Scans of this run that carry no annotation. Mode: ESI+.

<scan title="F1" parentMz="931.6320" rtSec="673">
<mz_array>99.0833 175.1360 331.2316 337.1631 339.1591 359.2043 389.2491 417.2432 475.2806 505.3356 533.3280 599.5007 600.4938 649.4213 679.4638 707.4447 795.5530 823.5202 929.1589 931.6378</mz_array>
<intensity_array>5 5 3 11 8 5 3 3 5 5 4 9 5 3 3 4 4 4 3 100</intensity_array>
</scan>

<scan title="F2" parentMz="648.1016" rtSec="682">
<mz_array>264.2699 467.2938 563.3772 648.1048</mz_array>
<intensity_array>4 5 4 100</intensity_array>
</scan>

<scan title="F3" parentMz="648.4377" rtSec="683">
<mz_array>117.0885 380.2491 438.7818 505.3302 648.4401</mz_array>
<intensity_array>3 4 3 5 100</intensity_array>
</scan>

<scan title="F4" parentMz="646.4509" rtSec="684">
<mz_array>438.2900 447.2973 467.8094 496.3354 505.3279</mz_array>
<intensity_array>70 100 72 68 77</intensity_array>
</scan>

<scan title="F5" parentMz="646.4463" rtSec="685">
<mz_array>117.0912 157.1263 351.2256 409.7629 438.2812 452.7752 496.3101 496.8241 621.4142 643.4193</mz_array>
<intensity_array>57 57 100 62 57 61 70 66 82 61</intensity_array>
</scan>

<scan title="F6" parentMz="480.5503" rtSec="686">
<mz_array>478.5397 480.5488</mz_array>
<intensity_array>4 100</intensity_array>
</scan>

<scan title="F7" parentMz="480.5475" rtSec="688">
<mz_array>254.2822 478.5313 480.5492</mz_array>
<intensity_array>3 4 100</intensity_array>
</scan>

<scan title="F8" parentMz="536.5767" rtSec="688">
<mz_array>254.2813 282.2768 284.2953 299.3074 365.1037 536.5757</mz_array>
<intensity_array>5 9 5 4 4 100</intensity_array>
</scan>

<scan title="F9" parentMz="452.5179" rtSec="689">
<mz_array>226.2515 258.2763 452.5190</mz_array>
<intensity_array>4 5 100</intensity_array>
</scan>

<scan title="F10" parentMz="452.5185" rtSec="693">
<mz_array>254.2840 436.4870 452.5166</mz_array>
<intensity_array>6 4 100</intensity_array>
</scan>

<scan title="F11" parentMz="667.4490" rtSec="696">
<mz_array>380.2472 651.4271 667.4498</mz_array>
<intensity_array>5 5 100</intensity_array>
</scan>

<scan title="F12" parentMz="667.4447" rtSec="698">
<mz_array>380.2415 409.2651 423.2664 467.8061 583.4072 651.7621 667.4460</mz_array>
<intensity_array>5 8 4 4 3 4 100</intensity_array>
</scan>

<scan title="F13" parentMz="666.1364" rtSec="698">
<mz_array>365.1099 438.2869 481.3070 621.4158 652.1050 652.4298 663.4677</mz_array>
<intensity_array>55 100 69 84 68 84 71</intensity_array>
</scan>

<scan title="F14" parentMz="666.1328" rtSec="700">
<mz_array>311.2866 380.2443 409.2694 423.2604 447.2899 496.3268 506.3309 568.3616 597.8842 603.4102 651.4240 651.7643</mz_array>
<intensity_array>60 51 100 51 86 50 53 47 44 47 49 76</intensity_array>
</scan>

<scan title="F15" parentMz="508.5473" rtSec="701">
<mz_array>254.2838 508.5444</mz_array>
<intensity_array>5 100</intensity_array>
</scan>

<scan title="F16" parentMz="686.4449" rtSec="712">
<mz_array>423.2665 452.7860 649.3958 671.1096 671.4438 686.4491</mz_array>
<intensity_array>4 4 3 3 6 100</intensity_array>
</scan>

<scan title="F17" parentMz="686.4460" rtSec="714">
<mz_array>380.2444 394.7457 417.2447 475.2808 670.7730 683.4471 686.4481</mz_array>
<intensity_array>4 4 4 4 4 6 100</intensity_array>
</scan>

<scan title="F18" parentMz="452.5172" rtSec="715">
<mz_array>452.5182</mz_array>
<intensity_array>100</intensity_array>
</scan>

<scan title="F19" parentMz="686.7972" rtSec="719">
<mz_array>380.2434 438.2876 438.7985 447.2882 467.3013 679.4599 684.4424 686.7980</mz_array>
<intensity_array>4 3 3 4 3 3 3 100</intensity_array>
</scan>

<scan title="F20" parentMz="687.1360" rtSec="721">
<mz_array>380.2358 438.2825 496.3282 685.4357 687.1338</mz_array>
<intensity_array>3 5 3 26 100</intensity_array>
</scan>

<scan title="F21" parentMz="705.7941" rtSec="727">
<mz_array>475.2949 690.1233 690.4346 703.5450 705.7976</mz_array>
<intensity_array>6 6 6 32 100</intensity_array>
</scan>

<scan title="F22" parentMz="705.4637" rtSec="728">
<mz_array>293.2087 321.2348 447.3029 475.2826 510.3219 592.3801 641.5049 687.1425 690.1306 703.5464 705.4646</mz_array>
<intensity_array>9 6 7 6 7 5 6 5 10 54 100</intensity_array>
</scan>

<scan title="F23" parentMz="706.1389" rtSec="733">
<mz_array>467.3032 496.3260 690.1228 703.5493 704.5563 706.1384</mz_array>
<intensity_array>6 6 11 63 37 100</intensity_array>
</scan>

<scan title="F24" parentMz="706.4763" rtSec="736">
<mz_array>157.0961 321.2415 323.2518 383.3123 394.2417 409.2607 447.2922 449.3143 615.4931 616.4959 703.4638 703.5516 704.4636 704.5536 706.4813</mz_array>
<intensity_array>4 8 5 8 5 5 6 4 5 5 5 42 4 22 100</intensity_array>
</scan>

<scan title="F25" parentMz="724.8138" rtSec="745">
<mz_array>423.7649 685.4388 686.4431 709.4733 710.1317 724.8136</mz_array>
<intensity_array>7 19 9 7 7 100</intensity_array>
</scan>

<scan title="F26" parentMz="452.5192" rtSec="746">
<mz_array>135.0031 452.5179</mz_array>
<intensity_array>6 100</intensity_array>
</scan>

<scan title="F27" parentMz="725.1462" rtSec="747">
<mz_array>394.2393 452.2903 533.3350 539.8471 591.3761 685.4350 707.4519 709.8132 725.1453</mz_array>
<intensity_array>5 5 5 6 5 7 5 12 100</intensity_array>
</scan>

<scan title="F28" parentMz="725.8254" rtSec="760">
<mz_array>409.2587 657.5153 685.4356 686.4391 725.8260</mz_array>
<intensity_array>7 7 18 5 100</intensity_array>
</scan>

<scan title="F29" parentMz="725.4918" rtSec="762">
<mz_array>685.4390 686.4297 725.4937</mz_array>
<intensity_array>21 12 100</intensity_array>
</scan>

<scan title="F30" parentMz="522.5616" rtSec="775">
<mz_array>135.0004 270.2768 271.2744 284.2941 381.3329 520.5834 522.5612</mz_array>
<intensity_array>1 4 2 2 1 4 100</intensity_array>
</scan>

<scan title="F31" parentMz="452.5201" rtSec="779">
<mz_array>135.0020 452.5205</mz_array>
<intensity_array>4 100</intensity_array>
</scan>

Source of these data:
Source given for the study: food metagenome
Mass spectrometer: maXis
Preparation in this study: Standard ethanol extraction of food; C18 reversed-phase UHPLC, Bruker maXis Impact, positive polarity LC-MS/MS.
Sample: extract: ethanol; material: Sour_cream; method: C18 RP-UHPLC, maXis Impact, positive LC-MS/MS
Data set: GFOP - Food - Plate13 complex
Repository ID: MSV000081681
